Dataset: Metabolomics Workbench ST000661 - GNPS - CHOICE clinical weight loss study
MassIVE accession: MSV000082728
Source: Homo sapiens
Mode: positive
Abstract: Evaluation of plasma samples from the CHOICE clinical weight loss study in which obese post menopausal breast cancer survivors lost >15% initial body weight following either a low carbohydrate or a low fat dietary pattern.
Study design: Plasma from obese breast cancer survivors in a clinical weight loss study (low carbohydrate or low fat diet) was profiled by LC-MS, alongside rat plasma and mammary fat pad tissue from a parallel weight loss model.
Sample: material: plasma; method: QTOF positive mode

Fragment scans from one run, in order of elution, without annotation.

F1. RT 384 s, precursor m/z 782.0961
124.9986 3 | 184.0733 100 | 185.0759 10 | 722.4971 17

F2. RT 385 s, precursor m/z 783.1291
86.0983 3 | 125.0008 4 | 184.0735 100 | 496.3575 2 | 758.5894 5 | 780.1003 5 | 780.5771 1

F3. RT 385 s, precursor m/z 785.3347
86.0988 3 | 125.0012 5 | 166.0633 1 | 184.0738 100 | 185.0762 6 | 782.0936 3 | 783.1039 3

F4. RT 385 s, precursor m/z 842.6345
184.0726 20 | 659.5038 1 | 783.4894 2 | 784.5831 100 | 842.6324 20

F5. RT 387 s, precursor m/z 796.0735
124.9984 4 | 184.0734 100 | 185.0797 20 | 186.0817 15 | 504.3545 5 | 579.5267 27 | 579.5525 11 | 654.5671 5 | 736.5172 6 | 778.5464 4

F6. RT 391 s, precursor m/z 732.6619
86.0988 2 | 125.0004 5 | 184.0737 100 | 185.0763 27 | 714.5952 7 | 730.2802 4

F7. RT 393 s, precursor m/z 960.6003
125.0049 2 | 184.0737 30 | 625.5411 2 | 766.5723 100 | 768.5816 1 | 818.6047 6 | 960.5987 13

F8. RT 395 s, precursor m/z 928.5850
184.0728 18 | 732.2891 1 | 734.5690 100 | 928.5785 5

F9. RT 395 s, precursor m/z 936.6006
125.0019 1 | 184.0720 12 | 601.5045 2 | 742.5758 100 | 742.6195 5 | 936.5877 16

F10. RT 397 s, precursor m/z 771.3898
124.9995 20 | 184.0728 100 | 185.0763 13 | 186.0777 7 | 478.3235 6 | 496.3412 9 | 504.3399 7 | 577.5168 7 | 760.5771 58 | 761.5783 9

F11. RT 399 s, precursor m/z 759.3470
86.0990 3 | 124.9996 6 | 184.0735 100 | 185.0772 14 | 186.0793 2 | 740.6003 2 | 757.1872 1

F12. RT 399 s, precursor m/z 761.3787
86.0988 3 | 125.0009 5 | 184.0743 100 | 185.0768 8 | 758.1744 2 | 759.1780 3

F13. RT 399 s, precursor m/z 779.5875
419.2487 7 | 478.3266 77 | 504.3447 100 | 577.5153 41 | 596.5300 45 | 607.2084 12 | 638.5247 14 | 651.4431 29 | 666.2868 18 | 720.5326 75

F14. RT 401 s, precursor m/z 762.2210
86.0985 3 | 125.0004 6 | 184.0737 100 | 185.0765 17 | 759.1703 2 | 759.2081 1 | 760.5853 2

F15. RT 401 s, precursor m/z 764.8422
184.0736 39 | 185.0764 17 | 186.0780 18 | 187.0813 5 | 327.2894 1 | 579.5340 100 | 623.5035 2 | 762.1721 2

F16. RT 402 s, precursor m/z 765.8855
184.0732 14 | 185.0746 6 | 186.0772 9 | 187.0818 2 | 328.2907 1 | 340.2827 1 | 341.2879 2 | 579.5341 12 | 580.5374 100 | 625.5318 1

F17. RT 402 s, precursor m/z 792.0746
184.0737 100 | 184.1029 12 | 385.2714 17 | 390.2755 23 | 606.5530 81 | 651.5438 44 | 733.5278 23 | 792.0777 8

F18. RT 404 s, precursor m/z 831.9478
184.0726 100 | 185.0746 8 | 186.0743 4 | 186.0877 4 | 472.2624 5 | 478.3315 7 | 811.6166 6 | 828.6030 12

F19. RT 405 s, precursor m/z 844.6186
184.0727 29 | 785.5096 2 | 785.5486 1 | 786.5988 100 | 844.6233 81

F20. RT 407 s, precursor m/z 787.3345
86.0988 2 | 125.0008 5 | 184.0741 100 | 185.0768 7 | 524.3668 1 | 784.0945 2 | 785.1096 3

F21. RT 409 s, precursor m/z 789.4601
125.0007 4 | 184.0734 100 | 185.0763 40 | 186.0775 26 | 787.1093 6

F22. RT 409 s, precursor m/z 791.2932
125.0094 8 | 184.0723 100 | 185.0758 56 | 186.0784 44 | 187.0777 7 | 187.0883 6 | 606.5652 17

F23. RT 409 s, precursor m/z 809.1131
86.0969 4 | 146.9827 15 | 184.0735 67 | 465.2473 6 | 603.5251 10 | 625.5170 100 | 749.4933 27 | 749.5258 59

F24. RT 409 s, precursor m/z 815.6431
86.0981 3 | 125.0001 6 | 184.0731 100 | 185.0769 12 | 186.0789 6 | 341.3176 6 | 524.3747 5 | 759.5648 7 | 810.5699 3 | 810.6008 53

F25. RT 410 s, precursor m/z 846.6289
184.0734 31 | 186.0806 2 | 649.5172 5 | 787.5901 8 | 788.5838 4 | 788.6078 29 | 788.6332 18 | 846.6346 100

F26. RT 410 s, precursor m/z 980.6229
184.0730 13 | 786.5986 100 | 980.6297 17

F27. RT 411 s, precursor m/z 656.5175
147.1319 7 | 285.2197 27 | 309.0424 13 | 337.2738 100 | 359.2585 79 | 361.2853 31 | 591.3790 22 | 639.4891 7 | 639.5295 9 | 656.5195 90

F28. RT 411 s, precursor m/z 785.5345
86.0967 1 | 125.0006 4 | 184.0732 100 | 185.0775 10 | 186.0759 3 | 524.3638 2 | 783.0678 2

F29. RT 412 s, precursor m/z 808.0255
125.0017 11 | 184.0718 65 | 184.0866 10 | 185.0747 10 | 185.0865 15 | 310.3031 14 | 652.5313 100 | 786.5972 27 | 787.6023 23 | 805.0767 12

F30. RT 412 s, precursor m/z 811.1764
86.0990 2 | 125.0009 5 | 184.0738 100 | 185.0760 3 | 808.0280 2

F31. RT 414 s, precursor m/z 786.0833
86.0998 1 | 125.0012 5 | 166.0648 1 | 184.0741 100 | 185.0773 3 | 524.3699 2 | 603.5355 1 | 784.0725 4 | 784.1216 8 | 784.1617 1

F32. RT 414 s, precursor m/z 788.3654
86.0986 2 | 125.0011 6 | 184.0736 100 | 185.0768 23 | 186.0783 4 | 604.5377 1 | 785.1172 5 | 786.1044 2 | 786.5930 2

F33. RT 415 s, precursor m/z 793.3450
184.0719 7 | 341.3021 2 | 355.2786 2 | 478.3244 3 | 502.3349 2 | 504.3463 3 | 651.5318 49 | 652.5345 100 | 652.6153 2 | 786.6094 2

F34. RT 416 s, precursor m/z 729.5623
124.9995 7 | 184.0732 100 | 339.2858 12 | 364.2877 1 | 430.3733 6 | 588.5412 65 | 720.5933 6 | 720.6160 6 | 729.5545 88

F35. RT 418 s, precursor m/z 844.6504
184.0731 18 | 786.5964 100

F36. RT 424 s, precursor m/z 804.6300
184.0737 26 | 185.0821 2 | 385.2747 5 | 526.2911 2 | 621.4807 4 | 635.5447 4 | 745.4681 3 | 746.6021 100

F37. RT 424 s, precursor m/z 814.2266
125.0013 7 | 184.0737 100 | 185.0761 15 | 811.0522 4 | 811.1057 3 | 812.0335 3 | 812.6317 3

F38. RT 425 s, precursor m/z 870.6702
184.0732 13 | 687.5477 1 | 810.0484 2 | 811.5544 1 | 812.6149 100

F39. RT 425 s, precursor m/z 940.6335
184.0720 14 | 746.6036 100 | 858.5911 2 | 880.5702 1 | 880.5931 2 | 940.6333 25

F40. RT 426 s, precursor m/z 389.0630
116.9691 44 | 134.9803 5 | 152.9894 2 | 153.0028 1 | 195.0359 100 | 371.0530 15 | 371.0803 2 | 389.0659 5

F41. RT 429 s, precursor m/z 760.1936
86.0984 2 | 125.0014 4 | 166.0654 1 | 184.0738 100 | 185.0767 2 | 741.6292 3 | 757.2017 1

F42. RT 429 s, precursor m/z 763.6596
86.0990 2 | 125.0007 4 | 184.0742 100 | 185.0768 26 | 761.1803 8

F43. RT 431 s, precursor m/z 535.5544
252.2678 9 | 253.2747 11 | 264.2693 87 | 265.2725 100 | 270.2784 4 | 282.2815 12 | 283.2814 22 | 505.5232 3 | 517.5074 5 | 517.5233 13

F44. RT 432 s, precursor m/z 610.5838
59.0643 8 | 264.2699 4 | 312.2656 8 | 313.2759 8 | 338.2811 32 | 575.4929 100 | 592.5596 37 | 610.5853 81

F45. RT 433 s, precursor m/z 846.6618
184.0740 35 | 788.6169 100

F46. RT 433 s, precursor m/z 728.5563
292.2999 3 | 337.2737 9 | 339.2880 44 | 390.2771 23 | 392.2923 3 | 462.2985 4 | 579.5308 16 | 587.5363 13 | 726.2847 2 | 728.5536 100

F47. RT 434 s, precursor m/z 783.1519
184.0698 56 | 184.0974 4 | 292.3017 10 | 339.2979 44 | 355.3211 17 | 641.5594 100

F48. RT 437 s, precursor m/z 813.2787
86.0992 2 | 124.9999 5 | 166.0620 1 | 184.0734 100 | 185.0761 15 | 186.0775 1 | 794.6563 4 | 810.0784 2

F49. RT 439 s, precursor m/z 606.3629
223.0517 39 | 224.0558 20 | 271.2060 29 | 272.2092 38 | 279.1149 100 | 280.1181 81 | 335.1775 60 | 336.1813 78 | 494.1932 19 | 550.2559 29

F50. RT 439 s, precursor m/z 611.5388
147.1192 9 | 223.0523 37 | 224.0520 11 | 272.2094 13 | 279.1130 28 | 280.1174 28 | 307.3072 16 | 344.1000 10 | 606.3173 22 | 611.5328 100

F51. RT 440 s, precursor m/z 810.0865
184.0732 100 | 604.6106 15 | 625.5831 16 | 626.5639 22 | 626.6036 16 | 750.5670 80 | 750.6046 10 | 751.5305 17 | 807.6347 11 | 810.0904 20

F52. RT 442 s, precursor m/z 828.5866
184.0744 25 | 385.2773 19 | 444.3344 8 | 645.5041 4 | 666.6200 5 | 768.5233 10 | 769.4677 4 | 769.5750 4 | 770.5999 12 | 828.5776 100

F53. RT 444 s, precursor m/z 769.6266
184.0736 16 | 262.2527 7 | 390.3787 8 | 605.5471 20 | 610.5908 25 | 628.5347 21 | 628.5994 100 | 708.5686 5 | 726.5018 5 | 751.6007 14

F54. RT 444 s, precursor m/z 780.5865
184.0754 18 | 572.5808 1 | 575.4941 1 | 597.4849 3 | 639.5696 58 | 645.0663 1 | 721.4887 2 | 721.5826 1 | 778.1131 1 | 780.5798 100

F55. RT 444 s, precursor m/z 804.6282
184.0732 100 | 185.0742 15 | 361.2760 19 | 387.2883 12 | 444.3240 24 | 605.5370 10 | 663.5670 23 | 746.6014 12 | 786.5767 6 | 799.6622 12

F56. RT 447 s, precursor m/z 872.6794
184.0734 33 | 219.1768 1 | 689.5635 1 | 723.5151 1 | 753.5227 2 | 812.0657 1 | 812.5657 1 | 813.5638 7 | 814.6306 100 | 869.8594 1

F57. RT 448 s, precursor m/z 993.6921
184.0741 14 | 797.1392 1 | 798.6409 3 | 799.6680 100 | 933.6398 1 | 993.6937 25

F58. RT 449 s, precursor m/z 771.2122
184.0706 46 | 184.0823 25 | 711.5284 100

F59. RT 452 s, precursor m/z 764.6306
184.0727 5 | 184.0924 1 | 185.0765 1 | 262.2534 8 | 264.2683 1 | 327.2906 1 | 579.5350 39 | 584.5770 5 | 602.5911 2 | 764.6317 100

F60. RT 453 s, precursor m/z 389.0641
114.9553 1 | 116.9690 38 | 134.9787 5 | 152.9886 2 | 195.0363 100 | 329.0086 2 | 371.0544 19 | 389.0663 4

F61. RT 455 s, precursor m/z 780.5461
184.0725 19 | 388.2858 6 | 389.3031 57 | 392.2910 22 | 392.3155 9 | 575.4885 7 | 597.4790 29 | 637.5183 6 | 639.5694 100 | 721.4721 32

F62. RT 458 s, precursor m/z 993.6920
184.0718 12 | 244.9552 2 | 304.0201 4 | 799.6665 100 | 830.5247 4 | 911.6810 2 | 933.6292 59 | 933.6664 7 | 934.5647 2 | 993.6975 14

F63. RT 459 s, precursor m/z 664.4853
383.1417 7 | 384.1411 4 | 439.2039 14 | 440.2078 21 | 495.2639 31 | 496.2683 74 | 551.3311 21 | 552.3314 74 | 607.3930 11 | 608.3938 100

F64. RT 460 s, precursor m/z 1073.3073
355.0692 16 | 356.0707 10 | 371.1009 12 | 372.1100 11 | 445.1259 6 | 446.1117 6 | 1038.2434 5 | 1038.2665 9 | 1038.2988 6 | 1073.3120 100

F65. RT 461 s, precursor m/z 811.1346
125.0004 7 | 184.0732 94 | 184.1024 11 | 185.0756 13 | 587.5953 12 | 626.6043 4 | 627.5964 56 | 751.5782 100 | 751.6340 33

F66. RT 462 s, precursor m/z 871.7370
184.0735 22 | 795.6752 1 | 812.5655 2 | 812.5909 1 | 813.6836 100 | 871.7343 11

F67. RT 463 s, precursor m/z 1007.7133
184.0738 15 | 795.6752 1 | 811.1161 2 | 813.6820 100 | 1007.7081 21

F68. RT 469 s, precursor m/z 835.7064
652.5985 57 | 776.5905 100 | 833.0182 5

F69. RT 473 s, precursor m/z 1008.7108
184.0729 18 | 185.0768 2 | 813.6826 12 | 814.6854 100 | 814.7649 1 | 898.6569 2 | 948.6317 5 | 1008.7135 34

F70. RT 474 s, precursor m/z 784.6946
184.0733 7 | 252.2696 2 | 264.2679 26 | 282.2773 3 | 586.5894 12 | 588.6049 2 | 604.6016 49 | 622.6123 6 | 643.5963 3 | 766.6531 100

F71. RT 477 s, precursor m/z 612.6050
95.0869 1 | 239.2368 2 | 257.2468 1 | 265.2529 2 | 312.2892 1 | 313.2743 84 | 339.2897 84 | 575.6898 2 | 577.5177 100 | 595.5291 10

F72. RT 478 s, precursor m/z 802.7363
86.0985 2 | 125.0005 5 | 184.0737 100 | 185.0761 33 | 784.6756 12 | 800.1381 11

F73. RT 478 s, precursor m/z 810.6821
184.0733 63 | 185.0776 8 | 262.2533 8 | 264.2680 21 | 612.6044 10 | 627.5861 8 | 630.6169 52 | 648.6378 6 | 751.5868 7 | 792.6693 100

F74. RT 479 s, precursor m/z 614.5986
313.2743 19 | 314.2772 30 | 315.2799 18 | 339.2896 13 | 340.2930 29 | 341.2968 24 | 577.5188 3 | 578.5224 3 | 579.5251 100 | 597.5352 8

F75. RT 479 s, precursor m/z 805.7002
184.0732 13 | 185.0753 6 | 186.0780 5 | 187.0793 1 | 745.4888 1 | 746.4625 1 | 803.1576 1 | 805.6938 100

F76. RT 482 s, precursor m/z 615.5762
313.2750 5 | 314.2787 10 | 315.2831 17 | 340.2889 20 | 341.2950 21 | 342.3015 8 | 578.5161 7 | 579.5209 6 | 580.5292 100 | 580.5612 13

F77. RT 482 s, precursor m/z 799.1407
217.0178 58 | 361.3247 1 | 393.0360 4 | 411.0464 100 | 587.0623 17 | 605.0763 45 | 643.5240 8 | 643.5872 2 | 781.0629 2 | 781.0857 9

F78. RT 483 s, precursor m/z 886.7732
86.0970 4 | 184.0749 8 | 703.6036 8 | 826.5537 3 | 827.5775 17 | 827.6104 23 | 828.6859 17 | 868.6282 3 | 883.8459 5 | 886.7704 100

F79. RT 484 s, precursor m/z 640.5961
195.0383 2 | 266.2578 2 | 339.2894 25 | 340.2928 55 | 341.2955 30 | 603.5336 3 | 604.5324 4 | 605.5381 100 | 623.5432 7 | 638.5345 2

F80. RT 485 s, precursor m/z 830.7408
184.0728 100 | 185.0763 13 | 186.0772 7 | 647.5060 7 | 650.6466 11 | 668.6480 10 | 771.4818 6 | 812.6924 9 | 823.6689 7 | 828.0917 6

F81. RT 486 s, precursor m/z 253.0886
59.0641 39 | 88.9399 2 | 114.9531 3 | 116.9687 71 | 134.9787 7 | 152.9885 3 | 195.0361 100 | 253.0890 7

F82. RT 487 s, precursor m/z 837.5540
632.6296 2 | 643.5210 5 | 643.5524 2 | 654.6152 56 | 778.6097 100 | 835.0264 5 | 837.5502 2

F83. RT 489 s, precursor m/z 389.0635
116.9691 34 | 134.9791 4 | 152.9893 2 | 195.0362 100 | 329.0056 2 | 371.0550 16 | 389.0621 5

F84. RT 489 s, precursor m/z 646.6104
250.2513 3 | 262.2524 25 | 264.2684 21 | 280.2646 3 | 282.2789 2 | 598.5988 2 | 610.5878 10 | 626.5869 2 | 628.5986 100 | 646.6104 19

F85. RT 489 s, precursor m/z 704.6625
59.0632 8 | 59.0684 9 | 59.0776 4 | 184.0721 20 | 184.0843 7 | 264.2788 3 | 638.5999 4 | 704.6679 100

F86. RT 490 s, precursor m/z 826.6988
184.0736 100 | 407.3121 13 | 642.5967 10 | 643.6234 21 | 654.6212 19 | 767.5898 15 | 767.6188 14 | 778.6106 29 | 815.6956 96 | 820.6779 26

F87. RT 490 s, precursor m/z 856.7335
184.0734 76 | 676.6610 12 | 694.6628 31 | 773.5406 13 | 780.6627 21 | 791.5507 21 | 796.5432 12 | 797.5905 22 | 838.6731 15 | 856.7341 100

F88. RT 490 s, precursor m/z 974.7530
184.0755 20 | 632.6285 68 | 632.6637 30 | 780.5535 20 | 902.6703 27 | 902.7017 18 | 914.6683 67 | 944.6741 18 | 956.7441 96 | 974.7434 100

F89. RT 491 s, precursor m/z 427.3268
118.9191 3 | 162.9492 18 | 162.9683 3 | 184.0742 4 | 222.0191 5 | 232.9853 6 | 264.2671 10 | 264.2878 7 | 418.3213 44 | 427.3308 100

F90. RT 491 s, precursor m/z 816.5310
125.0008 3 | 184.0735 100 | 185.0764 13 | 797.6873 2 | 798.6909 4 | 814.1084 4

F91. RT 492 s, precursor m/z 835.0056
184.0718 8 | 392.3864 26 | 518.8567 15 | 614.6235 78 | 615.6279 9 | 632.6308 100 | 794.5737 27 | 805.1364 77 | 805.6396 12 | 832.0134 12

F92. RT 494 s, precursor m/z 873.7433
184.0741 36 | 797.6864 2 | 813.5733 1 | 814.5782 3 | 815.6985 100 | 837.6728 1 | 873.7404 13

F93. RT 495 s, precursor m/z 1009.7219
184.0732 12 | 815.6964 100 | 841.5995 2 | 1009.7258 29

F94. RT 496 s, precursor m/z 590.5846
224.2373 3 | 236.2373 30 | 250.2524 11 | 254.2481 5 | 264.2675 1 | 268.2620 2 | 560.5718 2 | 572.5771 8 | 588.7218 1 | 590.5828 100

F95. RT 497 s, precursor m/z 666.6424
59.0646 9 | 264.2596 3 | 282.2817 3 | 337.2720 3 | 369.3401 3 | 630.6068 3 | 630.6348 3 | 631.5597 17 | 648.6216 20 | 666.6426 100

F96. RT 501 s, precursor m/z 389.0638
116.9694 37 | 134.9792 5 | 152.9894 2 | 195.0367 100 | 329.0083 2 | 371.0544 17 | 389.0640 6

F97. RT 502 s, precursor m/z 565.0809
116.9697 4 | 159.0181 1 | 195.0365 29 | 268.9505 3 | 310.9955 4 | 329.0073 14 | 353.0433 4 | 369.8819 1 | 371.0531 100 | 565.0852 8

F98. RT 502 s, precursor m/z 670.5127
165.0668 1 | 165.0949 7 | 167.0855 28 | 195.0374 3 | 242.1536 3 | 355.0674 1 | 355.0954 4 | 428.3576 2 | 503.4633 2 | 670.5219 100

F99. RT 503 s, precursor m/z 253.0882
59.0642 35 | 88.9390 2 | 114.9534 4 | 116.9691 73 | 134.9796 6 | 152.9910 2 | 195.0365 100 | 253.0894 9

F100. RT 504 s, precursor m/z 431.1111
116.9693 19 | 134.9792 3 | 152.9859 1 | 195.0362 60 | 237.0818 100 | 237.1346 1 | 431.1072 5

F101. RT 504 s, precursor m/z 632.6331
252.2683 5 | 264.2686 40 | 264.3232 1 | 265.2724 7 | 266.2789 1 | 282.2831 8 | 284.2914 1 | 602.6012 1 | 614.6282 15 | 632.6299 100

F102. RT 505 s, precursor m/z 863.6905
668.6208 11 | 680.6220 10 | 781.5499 2 | 792.6126 9 | 792.6664 2 | 804.6228 14 | 804.6632 4 | 851.6676 3 | 851.7086 7 | 863.6921 100

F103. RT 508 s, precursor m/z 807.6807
184.0745 100 | 185.0795 13 | 472.0682 14 | 624.5242 17 | 624.5811 22 | 696.3153 14 | 747.5720 28 | 747.6077 16 | 748.5555 28 | 777.6293 17

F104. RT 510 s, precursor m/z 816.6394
116.9680 7 | 184.0730 47 | 185.0763 8 | 195.0359 100 | 604.6053 4 | 622.6092 2 | 758.5563 5 | 758.5742 2 | 798.6946 3 | 816.6340 53

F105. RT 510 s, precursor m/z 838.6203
217.0180 9 | 642.5337 2 | 644.5918 100 | 655.6131 3 | 761.5067 2 | 773.5291 2 | 778.6107 3 | 779.6082 8 | 791.5342 2 | 838.6208 51

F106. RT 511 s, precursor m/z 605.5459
236.2373 13 | 237.2386 7 | 250.2507 3 | 264.2691 7 | 265.2735 6 | 411.0496 4 | 587.5766 3 | 587.5987 10 | 603.6700 3 | 605.5529 100

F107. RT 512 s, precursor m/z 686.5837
670.5920 8 | 670.6158 12 | 686.5909 100

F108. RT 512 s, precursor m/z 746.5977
184.0712 3 | 184.0773 2 | 184.0898 4 | 282.2797 29 | 430.3391 19 | 432.3451 2 | 432.3583 4 | 492.3885 5 | 661.5766 3 | 746.5989 100

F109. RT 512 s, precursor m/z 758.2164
147.0662 2 | 221.0844 4 | 281.0518 19 | 326.9690 2 | 341.0185 8 | 355.0699 6 | 415.0361 6 | 429.0869 8 | 503.1064 15 | 758.2218 100

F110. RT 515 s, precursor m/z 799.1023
217.0178 60 | 393.0353 3 | 411.0455 100 | 587.0522 23 | 605.0728 36 | 781.0796 11 | 799.0998 14

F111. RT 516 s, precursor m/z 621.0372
146.8713 3 | 232.9809 7 | 279.2881 6 | 280.2927 5 | 324.9077 15 | 340.9043 4 | 366.9542 5 | 427.0130 100 | 603.0242 49 | 621.0391 91

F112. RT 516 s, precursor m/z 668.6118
282.2772 20 | 297.2981 7 | 300.2867 9 | 339.2930 26 | 369.0901 12 | 369.3365 42 | 633.5743 100 | 650.6315 21 | 650.6475 77 | 650.6733 14

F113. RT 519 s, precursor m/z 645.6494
264.2692 49 | 265.2723 46 | 266.2828 15 | 278.2852 100 | 279.2892 93 | 283.2790 10 | 297.2938 15 | 615.6450 7 | 627.6287 59 | 627.6642 11

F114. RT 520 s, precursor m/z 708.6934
59.0640 12 | 59.0722 3 | 368.3344 12 | 551.3405 15 | 708.6885 100

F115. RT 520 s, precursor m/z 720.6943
59.0636 13 | 184.0725 5 | 264.2636 7 | 579.5397 58 | 703.4793 6 | 718.2766 9 | 720.6962 100

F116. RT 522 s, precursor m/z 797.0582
217.0201 2 | 340.9003 3 | 411.0405 2 | 427.0106 13 | 500.9225 2 | 530.4318 5 | 558.4597 5 | 560.9859 3 | 603.0268 100 | 797.0583 58

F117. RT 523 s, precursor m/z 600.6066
250.2507 40 | 264.2658 85 | 600.6030 100

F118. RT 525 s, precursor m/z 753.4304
455.0323 6 | 735.4861 5 | 753.4271 100
